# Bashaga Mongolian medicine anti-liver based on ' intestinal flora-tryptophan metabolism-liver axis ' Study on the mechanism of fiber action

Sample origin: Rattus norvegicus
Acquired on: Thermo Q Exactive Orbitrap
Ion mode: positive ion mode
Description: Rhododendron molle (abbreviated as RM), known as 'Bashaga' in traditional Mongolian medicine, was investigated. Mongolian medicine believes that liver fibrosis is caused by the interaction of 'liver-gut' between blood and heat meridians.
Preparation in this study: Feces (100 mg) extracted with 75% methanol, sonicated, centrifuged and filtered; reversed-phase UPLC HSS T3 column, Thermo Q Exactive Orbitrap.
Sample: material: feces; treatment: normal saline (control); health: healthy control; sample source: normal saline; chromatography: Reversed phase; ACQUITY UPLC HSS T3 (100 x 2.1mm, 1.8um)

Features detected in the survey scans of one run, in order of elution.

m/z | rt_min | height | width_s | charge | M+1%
267.196 | 5.49 | 2.0e5 | 9 | - | -
231.175 | 5.49 | 1.8e5 | 13 | - | -
476.345 | 5.49 | 1.7e5 | 17 | - | -
383.330 | 5.49 | 1.6e5 | 15 | - | -
245.154 | 5.49 | 1.5e5 | 9 | - | -
137.096 | 5.49 | 1.4e5 | 74 | - | -
299.222 | 5.53 | 4.0e5 | 9 | - | -
385.274 | 5.53 | 1.5e5 | 35 | - | -
417.337 | 5.53 | 1.5e5 | 70 | - | -
327.268 | 5.53 | 1.4e5 | 9 | - | -
286.274 | 5.56 | 1.4e6 | 13 | 1 | 17
448.325 | 5.56 | 1.4e6 | 9 | 1 | 36
466.336 | 5.56 | 1.0e6 | 13 | 1 | 33
102.536 | 5.56 | 5.7e5 | 65 | - | -
151.036 | 5.56 | 2.6e5 | 33 | - | -
249.149 | 5.56 | 2.1e5 | 28 | - | -
201.235 | 5.56 | 1.5e5 | 19 | - | -
413.267 | 5.56 | 1.5e5 | 9 | - | -
315.232 | 5.56 | 1.5e5 | 37 | - | -
131.086 | 5.56 | 1.4e5 | 30 | - | -
421.307 | 5.60 | 1.6e6 | 13 | 1 | 28
256.146 | 5.60 | 1.3e6 | 6 | 2 | 24
475.252 | 5.60 | 1.1e6 | 9 | - | -
107.086 | 5.60 | 7.8e5 | 13 | - | -
277.180 | 5.60 | 6.6e5 | 9 | - | -
501.321 | 5.60 | 6.2e5 | 9 | - | -
184.003 | 5.60 | 5.1e5 | 80 | - | -
309.206 | 5.60 | 4.3e5 | 11 | - | -
441.283 | 5.60 | 4.2e5 | 7 | - | -
132.081 | 5.60 | 3.6e5 | 13 | - | -
407.280 | 5.60 | 3.0e5 | 11 | - | -
262.144 | 5.60 | 2.8e5 | 9 | - | -
529.351 | 5.60 | 2.8e5 | 30 | - | -
399.213 | 5.60 | 2.8e5 | 9 | - | -
483.310 | 5.60 | 2.6e5 | 11 | - | -
229.144 | 5.60 | 2.1e5 | 9 | - | -
302.186 | 5.60 | 2.1e5 | 11 | - | -
533.346 | 5.60 | 2.0e5 | 26 | - | -
425.275 | 5.60 | 1.9e5 | 9 | - | -
105.070 | 5.60 | 1.9e5 | 22 | - | -
